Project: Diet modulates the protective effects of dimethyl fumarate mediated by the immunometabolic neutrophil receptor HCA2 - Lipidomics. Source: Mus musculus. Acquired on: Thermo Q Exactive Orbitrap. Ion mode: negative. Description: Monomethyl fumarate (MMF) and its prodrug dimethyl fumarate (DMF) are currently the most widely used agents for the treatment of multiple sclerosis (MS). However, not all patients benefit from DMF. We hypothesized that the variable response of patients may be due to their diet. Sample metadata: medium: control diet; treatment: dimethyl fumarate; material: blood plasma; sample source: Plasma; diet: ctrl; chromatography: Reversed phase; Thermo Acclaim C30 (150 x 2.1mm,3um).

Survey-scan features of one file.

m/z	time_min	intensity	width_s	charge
564.5374	12.68	4.3e5	12	1
1658.8412	12.68	3.9e5	12	1
1488.8719	12.68	3.9e5	12	2
1557.3611	12.68	3.6e5	14	-
1557.8604	12.68	2.6e5	8	-
1625.8462	12.68	1.2e5	8	-
714.5108	12.68	1.2e5	12	-
1455.7302	12.68	7.9e4	12	-
1374.8578	12.68	6.9e4	11	-
1010.5562	12.73	5.6e5	18	1
908.6403	12.73	4.3e5	39	1
939.6056	12.73	3.3e5	15	1
1078.5444	12.73	3.1e5	18	1
2216.4598	12.73	2.8e5	13	1
1146.5321	12.73	2.5e5	13	1
1007.5960	12.73	1.9e5	21	-
820.6123	12.73	1.6e5	18	1
1075.5796	12.73	1.2e5	13	-
1214.5225	12.73	1.0e5	12	-
956.5901	12.73	8.0e4	12	-
888.6028	12.73	5.9e4	12	-
794.5336	12.79	6.6e5	15	1
756.5930	12.79	3.0e5	18	1
1584.9386	12.79	2.7e5	15	1
2242.4766	12.79	2.7e5	15	1
1438.8819	12.79	2.5e5	12	1
884.6004	12.79	2.1e5	15	1
952.5894	12.79	1.5e5	12	-
863.5245	12.79	1.2e5	12	-
2310.4631	12.79	1.2e5	13	1
2379.4592	12.79	1.1e5	15	-
1027.5478	12.79	9.1e4	40	1
1594.1987	12.84	5.0e5	16	1
361.1639	12.84	4.9e5	67	-
1662.1847	12.84	3.9e5	12	1
888.5350	12.84	3.6e5	16	1
794.5719	12.84	3.1e5	16	1
1730.1728	12.84	2.4e5	15	1
956.5237	12.84	2.2e5	12	-
1677.1426	12.84	2.0e5	16	1
756.5564	12.84	1.6e5	12	-
1685.2399	12.84	1.6e5	16	1
1798.1556	12.84	1.6e5	12	1
1591.2390	12.84	1.5e5	15	1
891.5731	12.84	1.2e5	31	1
1659.2295	12.84	1.2e5	19	1
747.5208	12.84	1.2e5	12	-
1143.7464	12.84	1.0e5	15	-
1727.2130	12.84	7.8e4	12	1
1824.1747	12.89	4.8e5	19	1
1540.1678	12.89	3.9e5	12	1
1486.9012	12.89	3.3e5	12	1
1892.1591	12.89	2.5e5	22	1
1617.2546	12.89	2.5e5	16	1
1608.1505	12.89	2.4e5	12	1
876.6344	12.89	2.0e5	19	1
1960.1469	12.89	1.6e5	22	1
1838.2015	12.89	1.5e5	16	1
1604.2211	12.89	1.2e5	12	-
962.5675	12.89	1.1e5	16	-
1753.2202	12.89	1.1e5	22	1
1565.2244	12.89	1.1e5	19	-
1747.1658	12.89	8.7e4	16	-
946.5847	12.89	8.3e4	25	-
1906.1804	12.89	8.1e4	23	1
1822.2209	12.89	7.1e4	34	-
1864.2037	12.89	6.9e4	19	-
609.3419	12.89	5.8e4	28	-
1734.3091	12.94	6.0e5	16	1
778.5771	12.94	5.9e5	29	1
869.6770	12.94	5.0e5	16	1
847.6262	12.94	4.7e5	19	1
822.5828	12.94	4.2e5	22	1
914.6147	12.94	3.3e5	22	1
2635.8225	12.94	2.8e5	13	1
849.5954	12.94	2.6e5	19	1
2498.8484	12.94	2.4e5	13	1
2523.9068	12.94	2.2e5	13	-
2566.8387	12.94	2.1e5	13	1
2591.8970	12.94	2.0e5	13	-
2430.8673	12.94	1.9e5	13	1
1251.7923	12.94	1.9e5	13	1
2702.8070	12.94	1.8e5	13	-
2521.9010	12.94	1.6e5	13	-
2704.8096	12.94	1.6e5	13	1
1633.2262	12.94	1.6e5	16	1
2477.7930	12.94	1.4e5	13	-
868.6477	12.94	1.3e5	25	-
773.5354	12.94	1.3e5	16	-
1701.2150	12.94	1.3e5	19	1
1039.6512	12.94	1.2e5	31	-
1796.2172	12.94	1.2e5	23	1
2543.7863	12.94	1.1e5	13	1
1098.5428	12.94	8.5e4	29	-
840.5742	12.94	8.4e4	25	-
1841.1900	12.94	8.2e4	13	-
1815.1523	12.94	7.0e4	16	-
1847.2280	12.99	6.6e5	16	1
1915.2157	12.99	3.9e5	19	1
870.6232	12.99	3.8e5	22	-
836.5820	12.99	3.8e5	19	1
1802.2955	12.99	3.7e5	16	1
937.6636	12.99	3.4e5	19	1
845.6342	12.99	3.2e5	16	-
788.5621	12.99	2.8e5	10	-
1870.2843	12.99	2.6e5	13	1
886.5995	12.99	2.5e5	19	1
1983.2034	12.99	2.5e5	19	1
913.6214	12.99	2.4e5	19	-
982.6015	12.99	2.3e5	25	1
890.5700	12.99	2.1e5	29	-
981.6064	12.99	2.1e5	22	-
832.6742	12.99	2.0e5	16	-
1005.6538	12.99	1.9e5	19	-
958.5573	12.99	1.9e5	31	1
2658.8755	12.99	1.7e5	13	-
872.6523	12.99	1.7e5	19	-
1073.6369	12.99	1.5e5	19	-
1938.2731	12.99	1.5e5	13	1
940.6373	12.99	1.4e5	25	-
2726.8593	12.99	1.2e5	13	-
917.5867	12.99	1.2e5	28	1
2771.7980	12.99	1.2e5	13	1
1793.2644	12.99	1.2e5	13	-
2007.2617	12.99	1.1e5	13	-
1769.2075	12.99	1.1e5	19	1
985.6181	12.99	9.5e4	13	-
1930.2415	12.99	8.9e4	19	-
1030.5564	12.99	8.7e4	22	-
1209.6140	12.99	8.6e4	18	-
1172.5461	13.05	5.3e5	31	1
1195.5993	13.05	4.8e5	21	1
1263.5859	13.05	2.8e5	25	1
1050.5891	13.05	2.1e5	38	1
2051.1886	13.05	2.0e5	16	1
1026.5438	13.05	1.7e5	34	-
2029.1364	13.05	1.3e5	19	1
1186.5672	13.05	1.3e5	43	1
1254.5543	13.05	1.1e5	27	-
861.6731	13.05	1.1e5	13	-
985.5732	13.05	1.1e5	37	-
1049.5939	13.05	1.1e5	28	-
1141.6272	13.05	1.0e5	24	-
1117.5814	13.05	9.9e4	25	-
1053.5593	13.05	9.7e4	37	-
2119.1778	13.05	9.4e4	15	-
1008.6251	13.05	9.3e4	28	-
910.6478	13.05	9.1e4	15	-
1974.1712	13.05	8.4e4	24	-
786.6039	13.05	7.7e4	22	-
1144.5995	13.05	6.7e4	27	-
1240.5325	13.11	3.2e5	31	1
1331.5733	13.11	1.5e5	28	1
1118.5772	13.11	1.4e5	41	1
1094.5280	13.11	1.1e5	34	-
1162.5154	13.11	8.6e4	31	1
1185.5684	13.11	6.8e4	25	-
976.6293	13.11	5.7e4	11	-
922.5839	13.11	4.8e4	37	-
826.6449	13.15	6.4e5	15	1
780.6382	13.15	3.8e5	15	1
1308.5207	13.15	1.8e5	28	1
1376.5084	13.15	1.3e5	23	-
1444.4968	13.15	9.5e4	21	-
1399.5627	13.15	9.0e4	26	1
1121.5449	13.15	8.5e4	36	-
1390.5316	13.15	7.3e4	26	-
1322.5439	13.15	7.0e4	23	1
1298.4905	13.15	5.4e4	20	-
1512.4844	13.15	5.3e4	25	-
1096.5303	13.15	4.9e4	18	-
851.5676	13.15	3.6e4	94	-
928.5715	13.20	2.9e5	15	1
1211.8037	13.20	1.9e5	12	1
718.5418	13.20	1.5e5	12	-
1548.8794	13.20	1.5e5	15	1
996.5588	13.20	1.5e5	15	1
1165.7965	13.20	1.2e5	12	1
1064.5463	13.20	1.0e5	15	-
709.5546	13.20	9.5e4	15	-
1280.5737	13.20	4.9e4	25	-
1212.5873	13.20	4.8e4	20	1
1253.5554	13.20	3.9e4	20	-
812.5854	13.20	3.9e4	30	-
1257.5195	13.20	3.7e4	35	-
896.6409	13.20	3.5e4	12	-
796.5506	13.24	7.1e5	12	1
994.6018	13.24	5.3e5	20	1
798.6052	13.24	3.8e5	20	1
864.5373	13.24	3.4e5	15	1
932.5259	13.24	2.6e5	15	1
1000.5125	13.24	1.6e5	15	1
1068.4999	13.24	1.3e5	12	-
856.6095	13.24	1.2e5	35	1
819.6200	13.24	8.8e4	17	-
1136.4869	13.24	7.9e4	15	-
1040.6561	13.24	7.1e4	12	-
1783.2082	13.24	6.6e4	12	-
1255.5589	13.24	6.3e4	23	-
1189.5299	13.24	5.5e4	26	-
